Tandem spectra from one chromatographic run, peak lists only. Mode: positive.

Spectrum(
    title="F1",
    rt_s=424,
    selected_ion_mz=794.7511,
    peakList={184.0737: 1000, 653.5486: 145, 760.5823: 74, 761.5873: 59, 784.5854: 33, 785.5895: 30, 786.6006: 805, 787.6013: 32}
)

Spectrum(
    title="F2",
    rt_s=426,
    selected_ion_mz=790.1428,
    peakList={124.9992: 38, 184.0731: 1000, 185.0762: 380, 186.0771: 265, 187.0796: 28, 775.5992: 47, 787.0688: 30, 787.5946: 47}
)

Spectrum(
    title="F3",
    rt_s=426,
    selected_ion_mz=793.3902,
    peakList={184.0733: 1000, 185.0762: 95, 478.3287: 25, 479.3226: 25, 502.3297: 26, 504.3409: 24, 603.5311: 38, 604.5392: 34, 610.5543: 32, 650.9217: 34, 651.5396: 92, 652.5339: 646, 734.5154: 38, 735.5736: 28, 758.5673: 489, 758.6227: 21, 759.5668: 87, 760.5826: 57, 761.5848: 41, 775.6112: 21, 781.5538: 24, 781.6010: 25, 782.5724: 757, 782.6107: 142, 782.6425: 25, 783.5460: 23, 783.5796: 90, 783.6140: 29, 784.6024: 23, 786.5957: 976, 787.6038: 253, 788.5898: 31, 791.0341: 25}
)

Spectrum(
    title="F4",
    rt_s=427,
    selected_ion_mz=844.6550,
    peakList={184.0736: 107, 786.5988: 1000, 844.6492: 161}
)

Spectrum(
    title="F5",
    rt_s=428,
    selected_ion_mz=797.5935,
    peakList={184.0735: 1000, 185.0764: 63, 625.5162: 42, 749.5051: 66, 786.5989: 453, 787.5986: 41, 788.6037: 48, 789.6081: 49, 790.6057: 20}
)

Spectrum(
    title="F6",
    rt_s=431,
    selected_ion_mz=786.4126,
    peakList={86.0979: 40, 125.0005: 82, 184.0737: 1000, 184.8503: 20, 184.9626: 66, 185.0694: 22, 185.1685: 23, 502.3280: 30, 506.3611: 21, 524.3705: 79, 603.5316: 33, 784.0781: 233}
)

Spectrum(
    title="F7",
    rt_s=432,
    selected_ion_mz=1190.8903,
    peakList={184.0755: 80, 534.5205: 40, 552.5351: 20, 720.5912: 22, 746.5985: 28, 747.6048: 21, 748.6217: 27, 759.5738: 21, 760.6066: 27, 774.6009: 265, 775.6009: 127, 782.5861: 21, 786.6002: 1000, 787.6064: 417, 808.5900: 343, 809.5838: 204, 810.5982: 100, 812.6144: 77, 813.6198: 56, 1190.8905: 438}
)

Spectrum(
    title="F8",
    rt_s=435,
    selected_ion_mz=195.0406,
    peakList={88.9378: 112, 114.9528: 56, 116.9687: 1000, 134.9792: 48, 195.0369: 495}
)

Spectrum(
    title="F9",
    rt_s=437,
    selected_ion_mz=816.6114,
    peakList={184.0728: 689, 185.0766: 207, 186.0778: 186, 187.0817: 38, 633.5403: 34, 757.5126: 249, 758.5647: 1000, 786.6050: 72, 812.6136: 102, 813.9948: 43}
)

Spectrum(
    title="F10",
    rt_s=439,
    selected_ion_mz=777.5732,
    peakList={184.0733: 115, 294.3161: 31, 295.3199: 26, 307.2983: 37, 308.3026: 28, 385.2717: 879, 386.2751: 1000, 392.2915: 427, 393.2949: 320, 508.2793: 46, 509.2830: 65, 635.5423: 40, 636.5401: 441, 719.5722: 44, 759.5488: 57}
)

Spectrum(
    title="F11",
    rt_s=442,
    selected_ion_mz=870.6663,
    peakList={184.0729: 113, 812.6133: 1000}
)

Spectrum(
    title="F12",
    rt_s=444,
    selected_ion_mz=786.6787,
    peakList={86.0979: 21, 124.9999: 45, 184.0731: 1000, 185.0761: 260, 768.6426: 81, 784.0998: 102}
)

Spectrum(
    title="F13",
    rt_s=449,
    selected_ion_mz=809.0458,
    peakList={86.1012: 27, 184.0734: 566, 624.5700: 81, 625.5191: 40, 625.5718: 236, 748.5527: 47, 749.5576: 368, 762.5966: 67, 786.6401: 63, 787.5859: 70, 788.6117: 1000, 789.6099: 234, 789.6464: 44, 790.6585: 29, 796.6359: 44}
)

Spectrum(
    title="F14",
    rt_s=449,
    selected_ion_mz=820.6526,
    peakList={184.0728: 286, 762.5965: 1000}
)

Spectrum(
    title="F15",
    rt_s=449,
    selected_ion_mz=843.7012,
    peakList={184.0726: 178, 785.6492: 1000, 843.6948: 162}
)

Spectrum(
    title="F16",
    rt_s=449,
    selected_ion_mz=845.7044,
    peakList={184.0718: 114, 185.0752: 24, 786.5933: 64, 787.5987: 1000, 845.7131: 25}
)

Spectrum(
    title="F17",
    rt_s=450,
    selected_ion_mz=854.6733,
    peakList={184.0730: 107, 796.6179: 1000, 854.6678: 164}
)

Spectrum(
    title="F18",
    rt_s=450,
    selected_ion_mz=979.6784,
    peakList={184.0722: 116, 785.6484: 1000, 979.6782: 187}
)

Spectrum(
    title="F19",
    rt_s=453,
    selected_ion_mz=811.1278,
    peakList={184.0728: 1000, 605.5441: 29, 627.5297: 88, 751.5201: 111, 774.5798: 23, 788.6121: 87, 793.6514: 35, 811.1161: 50}
)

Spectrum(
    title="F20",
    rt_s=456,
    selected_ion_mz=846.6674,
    peakList={184.0737: 113, 788.6144: 1000, 846.6582: 251}
)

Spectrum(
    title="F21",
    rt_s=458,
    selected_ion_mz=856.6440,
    peakList={184.0734: 110, 796.6337: 25, 797.6191: 12, 798.6309: 246, 856.6406: 1000}
)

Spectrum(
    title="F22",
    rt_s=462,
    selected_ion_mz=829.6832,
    peakList={184.0737: 138, 631.6163: 10, 649.6334: 43, 666.6398: 23, 667.6430: 116, 770.6019: 7, 771.6056: 46, 811.6752: 13, 822.6542: 7, 829.6781: 1000}
)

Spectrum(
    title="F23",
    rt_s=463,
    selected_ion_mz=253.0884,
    peakList={59.0635: 355, 88.9381: 34, 114.9519: 21, 116.9688: 558, 134.9801: 47, 152.9908: 38, 195.0377: 1000}
)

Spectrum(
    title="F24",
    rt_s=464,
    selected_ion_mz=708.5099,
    peakList={439.2004: 29, 495.2639: 166, 551.3293: 229, 607.3882: 298, 663.4532: 757, 667.2366: 147, 708.5063: 1000}
)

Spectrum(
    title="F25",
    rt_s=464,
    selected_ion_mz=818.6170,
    peakList={184.0717: 101, 185.0778: 16, 635.5273: 15, 759.5246: 41, 760.5788: 666, 783.6663: 16, 789.0916: 26, 799.6824: 19, 800.6412: 25, 801.6618: 14, 814.6083: 15, 815.6494: 20, 818.6208: 1000}
)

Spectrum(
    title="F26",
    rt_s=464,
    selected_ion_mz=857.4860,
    peakList={184.0733: 168, 195.0355: 397, 799.6625: 1000}
)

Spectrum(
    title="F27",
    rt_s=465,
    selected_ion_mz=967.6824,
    peakList={184.0733: 119, 772.6187: 22, 773.6493: 1000, 814.6408: 35, 967.6728: 268}
)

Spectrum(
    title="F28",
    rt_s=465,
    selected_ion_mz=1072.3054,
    peakList={266.9980: 11, 281.0521: 45, 285.0061: 8, 297.0912: 20, 299.0667: 11, 341.0153: 37, 355.0690: 153, 369.1251: 9, 371.1000: 158, 415.0344: 7, 429.0899: 117, 445.1168: 112, 503.0935: 19, 503.1168: 35, 519.1426: 35, 577.1247: 29, 799.1823: 13, 815.2129: 13, 1037.2678: 77, 1037.3069: 16, 1072.3054: 1000}
)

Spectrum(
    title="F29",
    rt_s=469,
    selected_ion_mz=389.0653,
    peakList={116.9681: 249, 134.9794: 44, 195.0362: 1000, 371.0555: 209, 389.0656: 63}
)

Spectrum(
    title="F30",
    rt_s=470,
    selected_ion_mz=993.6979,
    peakList={184.0727: 128, 799.6627: 1000, 993.6921: 277}
)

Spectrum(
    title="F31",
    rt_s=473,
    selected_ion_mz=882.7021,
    peakList={184.0734: 104, 824.6453: 1000, 830.6489: 22, 882.6951: 177}
)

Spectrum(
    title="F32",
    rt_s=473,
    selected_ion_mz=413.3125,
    peakList={59.0532: 37, 136.9360: 28, 148.8875: 59, 148.8921: 29, 162.9496: 223, 180.9549: 24, 232.2434: 55, 232.9808: 790, 250.9904: 463, 264.2724: 39, 293.0039: 883, 311.0138: 278, 329.0300: 44, 353.0163: 510, 404.3015: 133, 404.3211: 97, 413.3161: 1000}
)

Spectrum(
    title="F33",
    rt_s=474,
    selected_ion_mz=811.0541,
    peakList={184.0727: 234, 264.2691: 172, 587.5953: 40, 600.6048: 28, 605.6014: 41, 612.5919: 40, 612.6086: 32, 626.5834: 149, 627.5850: 477, 630.6157: 286, 648.6300: 31, 750.5812: 143, 751.5771: 1000, 792.6697: 591}
)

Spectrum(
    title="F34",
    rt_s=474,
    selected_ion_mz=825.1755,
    peakList={86.0965: 23, 125.0059: 23, 184.0730: 787, 185.0735: 67, 612.6022: 127, 652.5860: 136, 653.5972: 90, 766.5559: 84, 776.5934: 384, 777.5914: 370, 795.6096: 32, 813.6830: 1000, 814.6527: 177, 814.6894: 596, 819.6464: 82, 820.1389: 65, 825.1683: 376}
)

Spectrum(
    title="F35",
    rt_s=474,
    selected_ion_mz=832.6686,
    peakList={184.0728: 139, 612.6045: 26, 630.6334: 25, 773.5110: 36, 773.5978: 31, 774.6347: 1000, 803.1223: 36, 813.6869: 24, 832.6607: 793}
)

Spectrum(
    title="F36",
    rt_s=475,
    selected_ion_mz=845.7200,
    peakList={184.0737: 171, 787.5853: 24, 787.6647: 1000, 845.7168: 154}
)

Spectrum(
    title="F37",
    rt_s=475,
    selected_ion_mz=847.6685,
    peakList={184.0731: 170, 185.0766: 43, 788.6124: 25, 788.6642: 121, 789.6074: 259, 789.6656: 1000}
)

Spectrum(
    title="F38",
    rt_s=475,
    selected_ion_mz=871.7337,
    peakList={184.0737: 137, 813.6824: 1000, 871.7351: 123}
)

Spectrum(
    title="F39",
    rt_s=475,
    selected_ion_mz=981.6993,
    peakList={184.0736: 125, 787.6663: 1000, 981.6931: 211}
)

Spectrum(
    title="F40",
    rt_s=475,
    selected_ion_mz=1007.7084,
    peakList={184.0734: 109, 813.6838: 1000, 1007.7139: 208}
)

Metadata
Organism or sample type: Homo sapiens
Clinical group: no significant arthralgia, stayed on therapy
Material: serum
Time: baseline
Treatment: before aromatase inhibitor therapy
Method: positive mode
Project: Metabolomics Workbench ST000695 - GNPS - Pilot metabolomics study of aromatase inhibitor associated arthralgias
